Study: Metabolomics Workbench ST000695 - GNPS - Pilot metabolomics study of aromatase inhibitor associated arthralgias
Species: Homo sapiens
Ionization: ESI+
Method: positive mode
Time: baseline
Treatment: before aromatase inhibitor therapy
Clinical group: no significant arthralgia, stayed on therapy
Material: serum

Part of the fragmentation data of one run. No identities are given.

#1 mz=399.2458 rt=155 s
[59.060 | 30 / 98.976 | 12 / 101.098 | 8 / 172.992 | 27 / 173.031 | 22 / 199.070 | 55 / 217.015 | 24 / 299.165 | 100 / 319.295 | 37 / 321.209 | 15 / 339.185 | 53 / 341.174 | 99 / 354.340 | 16 / 381.238 | 24]

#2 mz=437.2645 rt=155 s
[59.063 | 66 / 116.971 | 8 / 195.032 | 6 / 256.964 | 43 / 274.974 | 7 / 317.034 | 11 / 334.169 | 9 / 336.187 | 89 / 354.203 | 15 / 377.022 | 6 / 377.219 | 28 / 392.284 | 12 / 396.212 | 12 / 437.264 | 100]

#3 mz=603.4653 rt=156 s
[195.040 | 6 / 321.210 | 100 / 339.221 | 14 / 395.183 | 18 / 437.188 | 13 / 543.179 | 8 / 546.350 | 9 / 603.459 | 81]

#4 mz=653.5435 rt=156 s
[59.065 | 7 / 59.082 | 2 / 195.038 | 6 / 219.168 | 4 / 371.230 | 19 / 653.550 | 100]

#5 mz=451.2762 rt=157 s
[59.064 | 31 / 195.035 | 92 / 196.037 | 15 / 309.213 | 21 / 348.886 | 20 / 390.975 | 23 / 391.213 | 6 / 410.214 | 6 / 434.207 | 16 / 451.274 | 100]

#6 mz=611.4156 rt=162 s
[59.063 | 2 / 195.039 | 3 / 355.065 | 4 / 356.074 | 5 / 576.468 | 4 / 576.495 | 1 / 594.470 | 2 / 594.490 | 1 / 611.417 | 100]

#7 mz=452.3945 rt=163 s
[89.060 | 12 / 133.087 | 26 / 151.098 | 5 / 177.109 | 6 / 239.149 | 100 / 417.334 | 5 / 435.365 | 75 / 452.390 | 94]

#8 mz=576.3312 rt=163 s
[119.085 | 27 / 133.065 | 6 / 263.127 | 10 / 397.198 | 13 / 411.174 | 5 / 531.270 | 100 / 576.326 | 43]

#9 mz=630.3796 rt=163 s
[83.087 | 3 / 100.111 | 7 / 119.084 | 19 / 133.070 | 3 / 223.069 | 5 / 263.122 | 8 / 355.063 | 19 / 371.095 | 5 / 397.197 | 13 / 447.108 | 5 / 531.272 | 71 / 613.403 | 5 / 630.380 | 100]

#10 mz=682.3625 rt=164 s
[393.088 | 1 / 525.174 | 3 / 581.239 | 12 / 637.303 | 21 / 682.360 | 100]

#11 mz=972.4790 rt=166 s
[581.240 | 14 / 637.303 | 100 / 654.331 | 18 / 972.480 | 17]

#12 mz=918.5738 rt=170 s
[282.283 | 4 / 525.172 | 4 / 581.243 | 32 / 637.302 | 100 / 918.577 | 60]

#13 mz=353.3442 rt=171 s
[59.064 | 12 / 118.096 | 5 / 146.870 | 26 / 148.889 | 19 / 195.035 | 16 / 232.926 | 5 / 232.983 | 100 / 250.991 | 32 / 251.004 | 7 / 275.938 | 7 / 293.005 | 79 / 310.995 | 5 / 311.008 | 14 / 336.280 | 10]

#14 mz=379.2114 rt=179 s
[76.043 | 14 / 149.033 | 5 / 214.941 | 11 / 214.957 | 43 / 250.082 | 25 / 251.204 | 12 / 258.944 | 13 / 258.960 | 19 / 259.003 | 25 / 280.227 | 20 / 308.218 | 34 / 326.225 | 46 / 326.242 | 27 / 362.262 | 100]

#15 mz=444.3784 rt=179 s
[59.064 | 52 / 175.920 | 5 / 195.036 | 2 / 217.968 | 18 / 299.156 | 3 / 315.177 | 6 / 315.196 | 9 / 347.314 | 16 / 384.206 | 11 / 399.258 | 32 / 427.175 | 11 / 427.305 | 21 / 427.333 | 11 / 444.385 | 100]

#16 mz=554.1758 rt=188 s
[207.031 | 9 / 223.064 | 27 / 266.997 | 19 / 281.051 | 23 / 285.011 | 4 / 297.079 | 7 / 355.070 | 75 / 371.101 | 100 / 429.088 | 5 / 519.144 | 7 / 537.153 | 8 / 554.177 | 18]

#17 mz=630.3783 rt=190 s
[100.112 | 18 / 119.082 | 12 / 263.122 | 7 / 397.201 | 9 / 531.260 | 24 / 531.277 | 10 / 531.289 | 6 / 594.442 | 7 / 613.388 | 2 / 613.406 | 4 / 613.432 | 6 / 630.380 | 100]

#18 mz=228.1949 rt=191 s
[55.059 | 13 / 67.063 | 39 / 81.068 | 18 / 95.088 | 74 / 97.070 | 12 / 105.036 | 20 / 109.104 | 36 / 133.100 | 32 / 135.114 | 14 / 159.086 | 20 / 175.148 | 62 / 186.992 | 16 / 193.159 | 27 / 228.198 | 100]

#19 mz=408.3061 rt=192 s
[89.062 | 23 / 149.024 | 100 / 195.034 | 13 / 195.121 | 29 / 221.176 | 59 / 250.178 | 66 / 251.046 | 15 / 266.170 | 25 / 279.162 | 16 / 373.308 | 19 / 391.278 | 52 / 391.348 | 57 / 406.295 | 81 / 408.304 | 84]

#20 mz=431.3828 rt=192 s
[109.105 | 5 / 116.970 | 31 / 165.093 | 12 / 193.152 | 5 / 195.035 | 95 / 211.159 | 5 / 228.193 | 5 / 237.082 | 100 / 244.186 | 12 / 310.983 | 5 / 311.303 | 6 / 312.300 | 17 / 372.954 | 5 / 431.377 | 22]

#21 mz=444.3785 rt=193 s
[59.062 | 50 / 217.965 | 7 / 311.298 | 4 / 324.230 | 4 / 399.250 | 30 / 426.345 | 5 / 427.309 | 33 / 444.378 | 100]

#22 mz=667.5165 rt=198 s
[309.210 | 18 / 323.225 | 74 / 327.214 | 4 / 341.238 | 19 / 383.252 | 8 / 607.164 | 3 / 607.498 | 59 / 625.506 | 7 / 626.089 | 12 / 650.305 | 6 / 650.448 | 6 / 667.517 | 100]

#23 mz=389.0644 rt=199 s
[116.968 | 28 / 134.979 | 5 / 195.036 | 100 / 329.241 | 5 / 371.054 | 23 / 389.063 | 9]

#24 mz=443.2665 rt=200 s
[309.212 | 19 / 323.227 | 100 / 327.225 | 5 / 341.237 | 26 / 383.247 | 32 / 401.252 | 6 / 402.252 | 5 / 426.315 | 10 / 443.266 | 31]

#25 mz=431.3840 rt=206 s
[116.966 | 17 / 134.978 | 6 / 175.147 | 4 / 195.035 | 65 / 211.172 | 4 / 228.197 | 10 / 237.082 | 100 / 244.190 | 7 / 431.384 | 68]

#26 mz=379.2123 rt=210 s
[101.059 | 7 / 149.024 | 27 / 163.126 | 7 / 214.955 | 24 / 217.018 | 23 / 233.185 | 11 / 251.204 | 35 / 256.968 | 13 / 258.944 | 9 / 308.223 | 15 / 312.026 | 7 / 326.230 | 84 / 344.237 | 22 / 362.257 | 100]

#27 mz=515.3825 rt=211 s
[59.063 | 14 / 195.034 | 6 / 513.722 | 12 / 515.382 | 100]

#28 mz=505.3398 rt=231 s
[59.063 | 6 / 89.057 | 8 / 133.065 | 6 / 187.147 | 7 / 195.032 | 17 / 384.987 | 8 / 391.337 | 11 / 425.364 | 11 / 444.977 | 14 / 447.386 | 40 / 451.979 | 6 / 461.095 | 6 / 496.855 | 9 / 505.339 | 100]

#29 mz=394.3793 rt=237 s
[59.063 | 100 / 195.123 | 11 / 232.984 | 8 / 293.005 | 10 / 311.015 | 5 / 377.273 | 4 / 377.326 | 16 / 394.378 | 47]

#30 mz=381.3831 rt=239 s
[172.943 | 75 / 195.038 | 49 / 195.124 | 26 / 200.971 | 45 / 214.992 | 23 / 238.999 | 23 / 260.953 | 51 / 261.034 | 20 / 278.964 | 33 / 321.087 | 30 / 321.211 | 20 / 364.245 | 25 / 364.308 | 71 / 381.379 | 100]

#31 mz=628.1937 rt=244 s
[207.032 | 5 / 223.063 | 25 / 266.998 | 21 / 281.050 | 21 / 297.082 | 11 / 341.018 | 17 / 355.070 | 93 / 371.100 | 100 / 429.088 | 14 / 445.121 | 26 / 593.154 | 10 / 628.192 | 61]

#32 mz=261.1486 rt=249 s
[98.974 | 100 / 99.978 | 37 / 140.004 | 41 / 140.967 | 27 / 141.011 | 18 / 158.996 | 14 / 160.002 | 19 / 160.035 | 14 / 177.010 | 15 / 180.981 | 15 / 200.016 | 16 / 201.100 | 5 / 219.040 | 23 / 220.052 | 11]

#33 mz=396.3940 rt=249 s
[59.062 | 100 / 71.088 | 4 / 101.059 | 16 / 113.133 | 7 / 119.072 | 5 / 149.022 | 87 / 249.077 | 12 / 379.211 | 22 / 379.232 | 6 / 396.399 | 33]

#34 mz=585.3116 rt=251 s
[116.969 | 10 / 195.035 | 100 / 585.309 | 17]

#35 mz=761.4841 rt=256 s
[184.073 | 7 / 219.174 | 87 / 688.390 | 5 / 744.443 | 10 / 761.480 | 100]

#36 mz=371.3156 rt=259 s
[59.063 | 72 / 101.060 | 17 / 111.045 | 23 / 116.968 | 59 / 129.054 | 72 / 147.064 | 20 / 195.036 | 100 / 232.983 | 20 / 241.180 | 21 / 268.261 | 42 / 310.999 | 24 / 326.337 | 17 / 329.007 | 30 / 371.312 | 92]

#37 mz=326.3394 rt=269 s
[59.052 | 6 / 117.091 | 5 / 175.131 | 4 / 208.174 | 2 / 251.204 | 3 / 284.295 | 5 / 308.223 | 2 / 309.228 | 42 / 326.342 | 100]

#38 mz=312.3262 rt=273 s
[118.087 | 22 / 147.115 | 1 / 165.056 | 1 / 193.125 | 2 / 195.038 | 1 / 203.111 | 1 / 221.116 | 3 / 239.123 | 1 / 249.141 | 1 / 277.140 | 1 / 277.181 | 1 / 295.193 | 7 / 295.221 | 1 / 312.325 | 100]

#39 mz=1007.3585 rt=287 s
[479.079 | 4 / 895.232 | 43 / 951.295 | 25 / 1007.357 | 100]

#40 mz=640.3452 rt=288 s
[455.126 | 4 / 510.187 | 11 / 511.190 | 20 / 566.249 | 5 / 567.253 | 18 / 622.311 | 4 / 623.314 | 100 / 640.342 | 15]

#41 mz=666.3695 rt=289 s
[509.184 | 11 / 565.245 | 8 / 621.308 | 100 / 666.367 | 92]

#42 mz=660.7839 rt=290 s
[393.215 | 10 / 455.331 | 15 / 509.194 | 25 / 565.241 | 17 / 565.252 | 29 / 621.300 | 18 / 621.327 | 10 / 627.158 | 12 / 627.183 | 18 / 643.432 | 12 / 652.264 | 70 / 659.168 | 12 / 660.781 | 100]

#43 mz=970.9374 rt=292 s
[350.272 | 4 / 509.189 | 8 / 565.238 | 13 / 621.312 | 100 / 638.336 | 27 / 639.352 | 5 / 643.301 | 5 / 683.223 | 18 / 970.935 | 4]

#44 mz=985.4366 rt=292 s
[365.119 | 13 / 621.305 | 100 / 622.316 | 63 / 622.334 | 32 / 623.313 | 20 / 638.337 | 39 / 639.326 | 20 / 684.227 | 50 / 685.233 | 32 / 710.241 | 21 / 712.230 | 47 / 712.256 | 15 / 971.959 | 21 / 985.425 | 38]

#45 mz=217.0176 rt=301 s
[55.060 | 5 / 83.050 | 2 / 98.977 | 4 / 111.043 | 7 / 115.968 | 5 / 129.058 | 3 / 133.972 | 3 / 133.978 | 1 / 155.069 | 6 / 157.973 | 4 / 173.080 | 11 / 175.981 | 9 / 176.006 | 3 / 217.018 | 100]

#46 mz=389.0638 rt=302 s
[116.969 | 31 / 134.979 | 6 / 195.036 | 100 / 371.052 | 20 / 389.068 | 10]

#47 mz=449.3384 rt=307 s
[59.063 | 100 / 195.035 | 19 / 284.886 | 6 / 344.944 | 6 / 369.299 | 6 / 371.059 | 6 / 381.875 | 17 / 414.306 | 20 / 431.386 | 7 / 431.887 | 5 / 432.292 | 7]

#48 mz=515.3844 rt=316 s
[59.064 | 17 / 195.043 | 5 / 412.969 | 5 / 454.984 | 7 / 515.383 | 100]

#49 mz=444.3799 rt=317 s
[59.063 | 64 / 59.070 | 25 / 118.092 | 18 / 133.085 | 19 / 233.155 | 26 / 250.172 | 29 / 315.180 | 41 / 347.317 | 16 / 367.344 | 42 / 399.253 | 100 / 409.372 | 34 / 427.294 | 25 / 427.309 | 80 / 427.392 | 15]

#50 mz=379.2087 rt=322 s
[149.021 | 5 / 195.034 | 5 / 214.952 | 15 / 215.178 | 5 / 217.014 | 25 / 251.200 | 16 / 256.971 | 6 / 258.944 | 8 / 280.222 | 17 / 308.224 | 18 / 318.993 | 5 / 326.231 | 100 / 344.242 | 17 / 362.252 | 79]

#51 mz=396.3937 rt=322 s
[59.063 | 100 / 73.067 | 4 / 101.060 | 24 / 113.133 | 11 / 149.024 | 92 / 249.077 | 22 / 261.150 | 13 / 361.206 | 5 / 379.216 | 35 / 379.240 | 5 / 396.394 | 51]

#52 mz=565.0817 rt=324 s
[195.036 | 25 / 268.946 | 4 / 311.000 | 6 / 329.012 | 13 / 371.054 | 100 / 565.085 | 12]

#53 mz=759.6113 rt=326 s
[184.073 | 56 / 185.076 | 7 / 371.057 | 4 / 701.559 | 100]

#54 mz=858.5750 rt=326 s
[59.064 | 7 / 184.072 | 4 / 237.087 | 7 / 624.524 | 3 / 643.317 | 3 / 701.555 | 2 / 798.472 | 2 / 801.778 | 4 / 840.611 | 1 / 858.576 | 100]

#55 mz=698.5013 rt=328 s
[119.086 | 13 / 129.055 | 2 / 385.289 | 2 / 519.387 | 2 / 635.436 | 2 / 639.445 | 2 / 653.440 | 37 / 698.499 | 100]

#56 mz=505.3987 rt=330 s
[59.064 | 40 / 116.967 | 4 / 195.033 | 6 / 425.365 | 4 / 505.398 | 100]

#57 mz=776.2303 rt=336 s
[184.072 | 10 / 223.064 | 6 / 266.998 | 8 / 281.050 | 20 / 297.081 | 7 / 341.019 | 18 / 355.069 | 48 / 371.100 | 44 / 429.086 | 22 / 445.120 | 24 / 503.107 | 17 / 593.467 | 5 / 741.191 | 15 / 776.230 | 100]

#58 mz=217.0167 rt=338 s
[55.054 | 1 / 55.061 | 1 / 57.934 | 3 / 83.051 | 1 / 98.972 | 2 / 100.940 | 2 / 111.045 | 4 / 115.968 | 2 / 130.904 | 1 / 133.975 | 3 / 155.071 | 12 / 173.081 | 15 / 175.981 | 6 / 217.017 | 100]

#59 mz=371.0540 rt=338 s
[59.062 | 19 / 116.969 | 29 / 147.070 | 5 / 184.861 | 4 / 195.036 | 70 / 268.938 | 12 / 310.997 | 52 / 328.995 | 9 / 329.011 | 9 / 371.051 | 100]

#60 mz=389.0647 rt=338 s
[116.968 | 36 / 195.036 | 100 / 371.055 | 19 / 389.062 | 8]

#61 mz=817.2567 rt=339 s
[59.064 | 16 / 179.105 | 9 / 195.034 | 1 / 219.172 | 15 / 470.224 | 2 / 817.255 | 100]

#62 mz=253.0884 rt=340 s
[59.063 | 47 / 116.968 | 77 / 134.978 | 6 / 195.036 | 100 / 253.089 | 11]

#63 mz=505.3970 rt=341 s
[59.064 | 38 / 59.085 | 2 / 408.338 | 4 / 408.375 | 4 / 444.987 | 13 / 445.191 | 11 / 447.120 | 9 / 470.383 | 4 / 505.398 | 100]

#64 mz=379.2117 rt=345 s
[95.085 | 9 / 149.022 | 12 / 214.953 | 23 / 215.183 | 14 / 217.018 | 17 / 232.961 | 10 / 233.197 | 14 / 251.200 | 50 / 258.961 | 10 / 308.221 | 34 / 326.233 | 100 / 344.237 | 9 / 344.248 | 20 / 362.255 | 75]

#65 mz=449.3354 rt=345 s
[59.063 | 100 / 116.971 | 13 / 149.024 | 18 / 195.034 | 23 / 197.042 | 10 / 389.191 | 15 / 414.315 | 20]

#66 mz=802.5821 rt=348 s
[219.175 | 100 / 220.178 | 45 / 785.528 | 21]

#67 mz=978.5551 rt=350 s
[116.968 | 6 / 195.036 | 100 / 784.554 | 4 / 784.581 | 7 / 802.576 | 10 / 978.569 | 82]

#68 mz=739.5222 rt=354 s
[59.064 | 9 / 184.071 | 16 / 598.481 | 6 / 739.513 | 100]

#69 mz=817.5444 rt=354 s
[179.105 | 13 / 184.074 | 17 / 219.176 | 38 / 758.553 | 16 / 759.567 | 69 / 809.003 | 14 / 817.539 | 100]

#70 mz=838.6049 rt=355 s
[184.073 | 12 / 780.552 | 100 / 838.604 | 12]

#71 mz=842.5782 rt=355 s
[59.062 | 5 / 184.074 | 8 / 185.075 | 4 / 659.406 | 14 / 659.441 | 4 / 780.558 | 7 / 783.566 | 15 / 784.565 | 62 / 842.578 | 100]

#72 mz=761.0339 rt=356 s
[184.073 | 21 / 478.331 | 4 / 520.502 | 3 / 524.305 | 7 / 632.916 | 4 / 652.434 | 3 / 666.481 | 5 / 703.569 | 74 / 731.496 | 4 / 741.531 | 5 / 761.036 | 100]

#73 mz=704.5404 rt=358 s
[184.074 | 100 / 185.077 | 20]

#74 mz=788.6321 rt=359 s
[184.074 | 18 / 647.497 | 4 / 730.534 | 6 / 770.603 | 1 / 780.547 | 12 / 786.057 | 1 / 788.621 | 100]

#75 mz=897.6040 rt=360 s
[184.073 | 20 / 703.573 | 100 / 897.601 | 17]

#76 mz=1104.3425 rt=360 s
[184.074 | 19 / 542.480 | 9 / 666.471 | 31 / 703.577 | 92 / 704.581 | 7 / 725.559 | 100 / 726.560 | 41 / 778.542 | 5 / 780.555 | 19 / 802.507 | 11 / 802.544 | 17 / 803.536 | 5 / 804.549 | 19 / 1104.333 | 89]

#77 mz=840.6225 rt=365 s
[184.073 | 13 / 782.569 | 100 / 840.615 | 23]

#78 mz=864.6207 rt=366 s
[184.073 | 11 / 806.566 | 100 / 864.618 | 16]

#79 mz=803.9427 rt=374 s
[184.074 | 67 / 185.077 | 7 / 745.555 | 5 / 782.567 | 92 / 783.572 | 100 / 784.584 | 14]

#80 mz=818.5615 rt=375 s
[184.073 | 41 / 185.079 | 5 / 645.493 | 17 / 646.487 | 15 / 647.500 | 8 / 760.581 | 15 / 769.472 | 12 / 770.465 | 10 / 770.489 | 9 / 771.493 | 9 / 806.567 | 63 / 807.568 | 98 / 808.576 | 49 / 818.568 | 100]

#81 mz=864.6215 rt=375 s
[184.074 | 10 / 806.568 | 100 / 864.623 | 13]

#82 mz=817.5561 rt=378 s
[184.073 | 14 / 758.567 | 8 / 759.572 | 100]

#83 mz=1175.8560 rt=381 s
[184.072 | 37 / 758.573 | 73 / 759.569 | 100 / 760.576 | 44 / 761.571 | 16 / 782.566 | 55 / 783.571 | 42 / 784.557 | 13 / 808.571 | 28 / 809.585 | 29 / 810.578 | 18 / 832.580 | 27 / 834.584 | 15 / 1175.850 | 13]

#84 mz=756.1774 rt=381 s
[184.074 | 100 / 185.074 | 6 / 734.566 | 6 / 754.548 | 4]

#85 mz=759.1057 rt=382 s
[125.000 | 7 / 184.073 | 100 / 185.076 | 14]

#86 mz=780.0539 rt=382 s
[184.073 | 56 / 185.078 | 6 / 575.503 | 4 / 597.485 | 14 / 721.478 | 16 / 758.572 | 63 / 759.573 | 100 / 760.577 | 38]

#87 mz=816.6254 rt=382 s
[184.074 | 13 / 758.570 | 100 / 816.622 | 14]

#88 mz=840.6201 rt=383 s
[184.073 | 13 / 782.572 | 100 / 840.621 | 15]

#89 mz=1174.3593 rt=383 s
[184.074 | 13 / 758.569 | 100 / 759.577 | 25 / 760.581 | 5 / 780.549 | 9 / 781.551 | 10 / 782.570 | 49 / 783.571 | 9 / 806.569 | 5 / 807.583 | 8 / 808.585 | 42 / 809.597 | 8 / 832.588 | 32 / 1174.345 | 9]

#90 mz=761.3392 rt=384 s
[184.073 | 100 / 185.076 | 36 / 186.078 | 24]

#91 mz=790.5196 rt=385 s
[184.073 | 39 / 649.517 | 100 / 732.549 | 6 / 758.569 | 5]
